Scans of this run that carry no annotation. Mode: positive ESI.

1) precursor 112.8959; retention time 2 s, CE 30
#m/z;height (%)
112.8959;100
102.3455;18

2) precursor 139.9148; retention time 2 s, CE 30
#m/z;height (%)
61.4662;100

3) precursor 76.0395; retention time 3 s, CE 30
#m/z;height (%)
57.3797;100
51.2448;88

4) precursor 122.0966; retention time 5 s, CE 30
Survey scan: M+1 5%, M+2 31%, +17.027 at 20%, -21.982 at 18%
#m/z;height (%)
122.0966;100
79.0542;1

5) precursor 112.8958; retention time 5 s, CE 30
#m/z;height (%)
112.8959;100
78.0193;65
63.8955;58
96.0446;45

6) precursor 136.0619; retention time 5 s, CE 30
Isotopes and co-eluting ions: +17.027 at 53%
#m/z;height (%)
136.0620;100
136.0223;22
136.0868;3
136.1140;2

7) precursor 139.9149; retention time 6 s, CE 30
#m/z;height (%)
113.3091;100
88.8380;95
86.8474;94
71.3911;92

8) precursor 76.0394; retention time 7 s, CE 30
#m/z;height (%)
58.0657;100
76.0395;95
57.7105;83
64.8350;81
60.1271;80

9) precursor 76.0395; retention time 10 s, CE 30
#m/z;height (%)
76.0396;100
62.4295;70
60.7782;70

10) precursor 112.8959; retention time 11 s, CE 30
#m/z;height (%)
112.8960;100
70.0652;25
76.9940;19

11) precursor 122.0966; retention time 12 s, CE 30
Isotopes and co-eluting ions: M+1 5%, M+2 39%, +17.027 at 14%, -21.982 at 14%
#m/z;height (%)
122.0966;100
122.0716;1

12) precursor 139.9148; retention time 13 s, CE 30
#m/z;height (%)
75.6919;100
53.5060;89
103.3390;84

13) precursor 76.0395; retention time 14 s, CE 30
#m/z;height (%)
76.0393;100
72.6268;58
70.7128;57

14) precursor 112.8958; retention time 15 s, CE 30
#m/z;height (%)
112.8958;100
76.3081;54

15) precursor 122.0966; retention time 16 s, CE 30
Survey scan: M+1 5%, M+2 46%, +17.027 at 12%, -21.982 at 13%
#m/z;height (%)
122.0966;100
94.0652;1

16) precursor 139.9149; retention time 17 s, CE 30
#m/z;height (%)
56.1573;100
51.3784;100
60.1120;90
64.8284;90
59.2390;90
113.6345;86
63.9385;79

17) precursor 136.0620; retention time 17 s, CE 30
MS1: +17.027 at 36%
#m/z;height (%)
136.0620;100
121.1308;3

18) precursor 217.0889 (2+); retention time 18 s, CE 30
#m/z;height (%)
143.9995;100
142.9964;83
161.0264;79
160.0233;69
95.0493;27
96.0526;25
106.0483;20
57.0703;10
217.0882;8
53.0389;6

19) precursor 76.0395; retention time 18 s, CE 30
#m/z;height (%)
52.7632;100
58.4910;88

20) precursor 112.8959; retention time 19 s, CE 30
#m/z;height (%)
112.8958;100
70.0652;29
96.0808;24

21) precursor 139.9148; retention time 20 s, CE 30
#m/z;height (%)
50.7469;100
85.8997;89
103.1339;82
58.2617;77

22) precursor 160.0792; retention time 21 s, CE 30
#m/z;height (%)
423.6317;100
2746.7754;79
448.6008;76
274.4460;72
223.4397;70
238.7569;69

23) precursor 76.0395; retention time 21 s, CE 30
#m/z;height (%)
76.0394;100
65.2223;77
61.5352;71
61.5444;68

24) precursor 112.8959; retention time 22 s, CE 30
#m/z;height (%)
112.8959;100
70.0652;33

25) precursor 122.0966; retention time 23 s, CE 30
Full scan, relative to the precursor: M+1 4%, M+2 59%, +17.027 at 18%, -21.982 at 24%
#m/z;height (%)
122.0966;100
79.0545;1

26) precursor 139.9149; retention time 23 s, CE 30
#m/z;height (%)
109.9385;100
127.7972;91

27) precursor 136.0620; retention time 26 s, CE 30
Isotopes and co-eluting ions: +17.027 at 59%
#m/z;height (%)
136.0620;100
99.1175;3

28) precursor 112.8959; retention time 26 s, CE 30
#m/z;height (%)
112.8961;100
70.0657;71
101.8550;51

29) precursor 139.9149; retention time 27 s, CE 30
#m/z;height (%)
61.8288;100
55.0320;85

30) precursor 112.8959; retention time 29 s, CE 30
#m/z;height (%)
112.8958;100
70.0654;50
103.0792;46
88.0450;46
55.0667;43

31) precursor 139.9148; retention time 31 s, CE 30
#m/z;height (%)
116.8508;100
101.9776;88

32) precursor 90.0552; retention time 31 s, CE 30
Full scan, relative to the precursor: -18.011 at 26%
#m/z;height (%)
72.0809;100

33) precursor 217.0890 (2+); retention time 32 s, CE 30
#m/z;height (%)
143.9995;100
161.0258;75
142.9960;66
160.0226;52
96.0524;28
95.0488;23
217.0885;11
106.0480;10
105.0444;8
57.0701;6

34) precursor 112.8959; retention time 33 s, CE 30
#m/z;height (%)
112.8958;100
97.8976;23

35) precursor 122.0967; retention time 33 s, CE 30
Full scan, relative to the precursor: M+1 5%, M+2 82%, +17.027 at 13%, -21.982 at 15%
#m/z;height (%)
122.0967;100
122.0716;1

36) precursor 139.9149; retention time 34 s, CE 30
#m/z;height (%)
85.8514;100
72.8130;88
59.7603;82

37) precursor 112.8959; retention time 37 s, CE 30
#m/z;height (%)
112.8959;100
74.0482;40

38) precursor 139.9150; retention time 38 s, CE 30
#m/z;height (%)
136.8168;100
57.0656;99
109.1356;91
112.6177;91
99.6151;87
107.3516;87
77.6249;84

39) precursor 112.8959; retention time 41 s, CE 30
#m/z;height (%)
112.8958;100
70.0650;66
107.0819;61
96.0445;60

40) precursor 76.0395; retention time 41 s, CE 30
#m/z;height (%)
76.0391;100
63.3052;97

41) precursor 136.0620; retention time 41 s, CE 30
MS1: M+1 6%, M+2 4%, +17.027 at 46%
#m/z;height (%)
136.0619;100
56.9269;3

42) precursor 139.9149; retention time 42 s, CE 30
#m/z;height (%)
76.3674;100
69.9391;95
91.1808;94
61.3887;82

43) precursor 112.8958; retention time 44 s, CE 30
#m/z;height (%)
112.8958;100
109.0191;44
95.0854;44
71.9515;42
65.9905;42

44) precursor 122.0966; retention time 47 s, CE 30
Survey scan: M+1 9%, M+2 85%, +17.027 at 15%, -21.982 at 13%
#m/z;height (%)
122.0966;100
107.0729;1

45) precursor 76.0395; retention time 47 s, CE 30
#m/z;height (%)
76.0393;100
56.2871;92

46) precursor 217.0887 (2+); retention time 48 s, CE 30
#m/z;height (%)
143.9997;100
161.0258;75
142.9964;68
160.0225;58
217.0895;22
96.0524;16
95.0493;14
57.0703;8
53.0389;7
106.0483;6

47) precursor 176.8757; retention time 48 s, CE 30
#m/z;height (%)
61.0402;100
79.1487;66
152.5198;64
61.8188;64
58.4717;63
107.6283;62
59.3657;62
111.3111;57
75.3853;55

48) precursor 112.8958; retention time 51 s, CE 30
#m/z;height (%)
112.8959;100
70.0654;50

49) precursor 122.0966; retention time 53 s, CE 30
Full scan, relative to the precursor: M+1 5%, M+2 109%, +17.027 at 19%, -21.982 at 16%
#m/z;height (%)
122.0966;100
79.0547;1

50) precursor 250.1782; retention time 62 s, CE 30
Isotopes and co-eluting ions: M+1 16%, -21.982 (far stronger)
#m/z;height (%)
250.1781;100

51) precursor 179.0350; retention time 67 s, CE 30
#m/z;height (%)
115.0409;100
114.0374;37
120.0563;14
71.9904;14
56.0580;13
55.0546;11
119.0528;7
72.9937;5
179.0387;5
119.0726;2

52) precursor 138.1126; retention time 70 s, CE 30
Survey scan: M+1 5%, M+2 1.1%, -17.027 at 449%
#m/z;height (%)
110.0604;100
79.9890;79

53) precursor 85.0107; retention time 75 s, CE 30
#m/z;height (%)
85.0108;100
57.0532;1

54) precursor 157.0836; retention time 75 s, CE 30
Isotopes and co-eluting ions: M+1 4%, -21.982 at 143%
#m/z;height (%)
157.0838;100
97.0647;1
70.0653;1
111.0802;1

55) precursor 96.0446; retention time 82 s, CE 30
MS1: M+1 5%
#m/z;height (%)
96.0445;100
68.0497;4

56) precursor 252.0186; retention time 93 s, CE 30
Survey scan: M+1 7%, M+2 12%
#m/z;height (%)
188.0200;100
160.0251;54
84.0809;53
119.0524;3
252.0186;3

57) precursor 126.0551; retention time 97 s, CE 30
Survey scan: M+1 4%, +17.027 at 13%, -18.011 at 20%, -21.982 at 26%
#m/z;height (%)
126.0553;100
108.0446;98

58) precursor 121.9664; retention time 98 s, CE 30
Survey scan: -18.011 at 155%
#m/z;height (%)
119.9745;100
79.0541;91
94.0655;80

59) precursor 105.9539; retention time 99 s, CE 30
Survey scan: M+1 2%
#m/z;height (%)
64.9275;100
60.0447;5

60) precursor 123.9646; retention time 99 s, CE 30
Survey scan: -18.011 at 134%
#m/z;height (%)
83.0606;100
96.0448;16
81.0525;14
58.0269;13

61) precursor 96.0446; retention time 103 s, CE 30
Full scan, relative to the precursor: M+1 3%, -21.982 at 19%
#m/z;height (%)
96.0445;100
78.0340;2

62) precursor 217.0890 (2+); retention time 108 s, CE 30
#m/z;height (%)
161.0261;100
143.9996;98
142.9961;75
160.0226;68
217.0858;40
113.0599;28
96.0526;19
212.8240;18
212.8494;15
95.0491;15

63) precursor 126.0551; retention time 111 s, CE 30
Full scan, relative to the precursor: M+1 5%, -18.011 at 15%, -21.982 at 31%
#m/z;height (%)
126.0551;100
108.0446;28

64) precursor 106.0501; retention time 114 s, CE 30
#m/z;height (%)
64.9275;100
60.0447;69
88.0393;5
106.0503;3
64.9826;2

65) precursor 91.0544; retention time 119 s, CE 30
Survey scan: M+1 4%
#m/z;height (%)
91.0544;100
65.0389;17

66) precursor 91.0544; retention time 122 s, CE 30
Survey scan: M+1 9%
#m/z;height (%)
91.0544;100
65.0388;16

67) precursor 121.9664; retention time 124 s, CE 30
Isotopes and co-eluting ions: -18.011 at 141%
#m/z;height (%)
107.0499;100
79.0546;36
107.0731;35

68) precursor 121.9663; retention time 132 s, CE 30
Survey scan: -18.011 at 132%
#m/z;height (%)
107.0496;100
79.0543;43
106.0736;24
107.0725;18

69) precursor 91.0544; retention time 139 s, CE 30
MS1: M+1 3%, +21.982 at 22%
#m/z;height (%)
91.0544;100
65.0389;16

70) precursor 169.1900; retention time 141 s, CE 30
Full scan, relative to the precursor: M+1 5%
#m/z;height (%)
101.0598;100
169.1898;70
59.0495;9

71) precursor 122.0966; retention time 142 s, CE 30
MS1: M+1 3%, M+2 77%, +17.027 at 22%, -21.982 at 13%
#m/z;height (%)
122.0966;100
79.0545;2

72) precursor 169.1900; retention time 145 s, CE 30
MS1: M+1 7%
#m/z;height (%)
101.0599;100
169.1899;70
59.0495;9
69.1374;2

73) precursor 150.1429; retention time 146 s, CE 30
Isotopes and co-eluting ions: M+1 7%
#m/z;height (%)
91.0692;100
150.1428;28
60.0811;9

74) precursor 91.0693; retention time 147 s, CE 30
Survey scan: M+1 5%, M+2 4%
#m/z;height (%)
91.0693;100
65.0389;4

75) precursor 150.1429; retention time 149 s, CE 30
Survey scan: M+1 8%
#m/z;height (%)
91.0693;100
150.1429;27
60.0811;8

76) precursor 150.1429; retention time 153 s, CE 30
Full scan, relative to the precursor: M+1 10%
#m/z;height (%)
91.0693;100
150.1429;29
60.0811;8

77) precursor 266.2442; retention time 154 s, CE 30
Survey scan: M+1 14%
#m/z;height (%)
102.1279;100
150.0778;2

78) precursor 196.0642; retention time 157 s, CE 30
#m/z;height (%)
196.0643;100
100.0758;6
84.0446;4
95.0857;3
81.0700;3
114.0912;3

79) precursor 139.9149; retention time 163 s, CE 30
#m/z;height (%)
92.5066;100
132.6490;97
62.8192;94
95.4240;88
86.7310;86

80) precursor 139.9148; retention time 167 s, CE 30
#m/z;height (%)
71.9773;100
66.0213;97
110.0321;83

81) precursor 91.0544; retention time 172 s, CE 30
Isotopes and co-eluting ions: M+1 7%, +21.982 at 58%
#m/z;height (%)
91.0543;100
65.0387;14

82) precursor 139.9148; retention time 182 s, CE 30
#m/z;height (%)
102.4154;100
54.4147;80
67.2965;71
75.2752;66

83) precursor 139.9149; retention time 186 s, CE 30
#m/z;height (%)
76.6526;100
53.9769;83

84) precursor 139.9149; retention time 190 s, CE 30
#m/z;height (%)
67.0266;100
62.9787;70

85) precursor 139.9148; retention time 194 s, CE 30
#m/z;height (%)
125.0235;100
70.0657;71
112.0754;54
88.0264;44

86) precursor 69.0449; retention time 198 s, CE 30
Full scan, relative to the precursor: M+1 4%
#m/z;height (%)
69.0449;100

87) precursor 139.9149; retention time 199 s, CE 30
#m/z;height (%)
81.9283;100
99.0472;94
72.0900;86

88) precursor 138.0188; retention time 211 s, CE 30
#m/z;height (%)
138.0188;100
94.0653;79
120.0445;75
95.0491;3
53.0390;1
105.0449;1
110.0603;1

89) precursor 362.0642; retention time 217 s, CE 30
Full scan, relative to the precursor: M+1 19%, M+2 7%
#m/z;height (%)
362.0667;100
113.9676;8
144.0451;7
168.0738;7
200.9021;5

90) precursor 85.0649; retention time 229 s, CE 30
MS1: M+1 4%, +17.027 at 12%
#m/z;height (%)
85.0649;100
57.0532;3

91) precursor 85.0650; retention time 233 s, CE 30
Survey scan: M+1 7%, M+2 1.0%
#m/z;height (%)
85.0649;100
57.0531;3

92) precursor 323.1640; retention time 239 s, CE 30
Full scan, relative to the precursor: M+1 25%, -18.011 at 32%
#m/z;height (%)
84.0809;100
164.0741;58
323.1638;43
95.0855;2
121.1015;1

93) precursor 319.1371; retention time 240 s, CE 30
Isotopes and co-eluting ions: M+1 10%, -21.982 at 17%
#m/z;height (%)
319.1367;100
157.0840;2

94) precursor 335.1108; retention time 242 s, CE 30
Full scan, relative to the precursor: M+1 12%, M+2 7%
#m/z;height (%)
335.1112;100
218.1258;2

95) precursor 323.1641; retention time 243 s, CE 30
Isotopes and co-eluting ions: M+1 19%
#m/z;height (%)
84.0809;100
164.0741;66
323.1639;48

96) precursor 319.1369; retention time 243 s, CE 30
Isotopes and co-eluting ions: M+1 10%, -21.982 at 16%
#m/z;height (%)
319.1365;100
157.0843;2

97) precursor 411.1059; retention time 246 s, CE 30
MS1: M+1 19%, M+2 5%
#m/z;height (%)
249.1101;100
411.1084;90
110.0607;2
384.9952;1

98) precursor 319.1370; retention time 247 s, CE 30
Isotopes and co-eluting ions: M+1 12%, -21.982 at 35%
#m/z;height (%)
319.1368;100
157.0840;2

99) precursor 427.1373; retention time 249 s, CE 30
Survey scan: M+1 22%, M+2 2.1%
#m/z;height (%)
265.0846;100
151.0755;29
265.1395;9

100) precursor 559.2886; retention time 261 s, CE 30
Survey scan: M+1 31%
#m/z;height (%)
559.2886;100
139.8158;1
160.0750;1
207.0639;1

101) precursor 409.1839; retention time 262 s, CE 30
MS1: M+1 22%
#m/z;height (%)
409.1838;100
247.1312;1

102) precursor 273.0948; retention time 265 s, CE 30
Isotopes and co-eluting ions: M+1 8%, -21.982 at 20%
#m/z;height (%)
273.0948;100
273.0242;1

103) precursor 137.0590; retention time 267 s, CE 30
#m/z;height (%)
120.0391;100

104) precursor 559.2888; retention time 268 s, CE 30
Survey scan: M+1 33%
#m/z;height (%)
559.2888;100
207.0653;2
160.0758;1
139.8162;1

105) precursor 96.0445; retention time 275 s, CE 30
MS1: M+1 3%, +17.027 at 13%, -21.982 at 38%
#m/z;height (%)
96.0445;100
68.0496;2

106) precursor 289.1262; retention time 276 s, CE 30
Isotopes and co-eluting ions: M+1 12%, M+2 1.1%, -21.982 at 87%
#m/z;height (%)
289.1259;100
127.0390;6

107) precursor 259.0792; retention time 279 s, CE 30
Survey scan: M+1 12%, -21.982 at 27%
#m/z;height (%)
259.0790;100
64.7668;1

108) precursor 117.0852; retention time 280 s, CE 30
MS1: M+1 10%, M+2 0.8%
#m/z;height (%)
117.0852;100
89.0903;9
107.1008;2
75.0633;1
71.0493;1

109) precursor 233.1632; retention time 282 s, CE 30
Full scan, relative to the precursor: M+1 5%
#m/z;height (%)
117.0851;100
130.0324;1

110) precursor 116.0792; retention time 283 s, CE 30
#m/z;height (%)
116.0789;100
70.0653;48
88.0841;10
74.0964;6
89.0900;2

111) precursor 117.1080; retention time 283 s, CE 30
#m/z;height (%)
89.0903;100
75.0634;17
107.1008;7

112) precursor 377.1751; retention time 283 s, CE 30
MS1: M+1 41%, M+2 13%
#m/z;height (%)
117.0851;100

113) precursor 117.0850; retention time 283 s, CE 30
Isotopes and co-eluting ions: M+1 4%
#m/z;height (%)
117.0852;100
89.0902;10
75.0634;1
107.1006;1

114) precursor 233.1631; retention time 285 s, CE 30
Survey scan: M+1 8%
#m/z;height (%)
117.0851;100

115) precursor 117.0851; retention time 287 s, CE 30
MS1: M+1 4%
#m/z;height (%)
117.0852;100
89.0903;9
63.9521;1

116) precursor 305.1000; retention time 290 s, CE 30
#m/z;height (%)
143.0681;100

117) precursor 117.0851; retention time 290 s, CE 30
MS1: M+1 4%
#m/z;height (%)
117.0851;100
89.0900;9
75.0634;1
107.1008;1

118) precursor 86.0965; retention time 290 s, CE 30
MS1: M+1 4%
#m/z;height (%)
86.0965;100
69.0701;7

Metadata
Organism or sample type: Arabidopsis thaliana
Instrument: Thermo Q Exactive HF hybrid Orbitrap
Method: HILIC amide, positive mode
Material: plant tissue
Study: Arabidopsis Nit1 knockout metabolomics
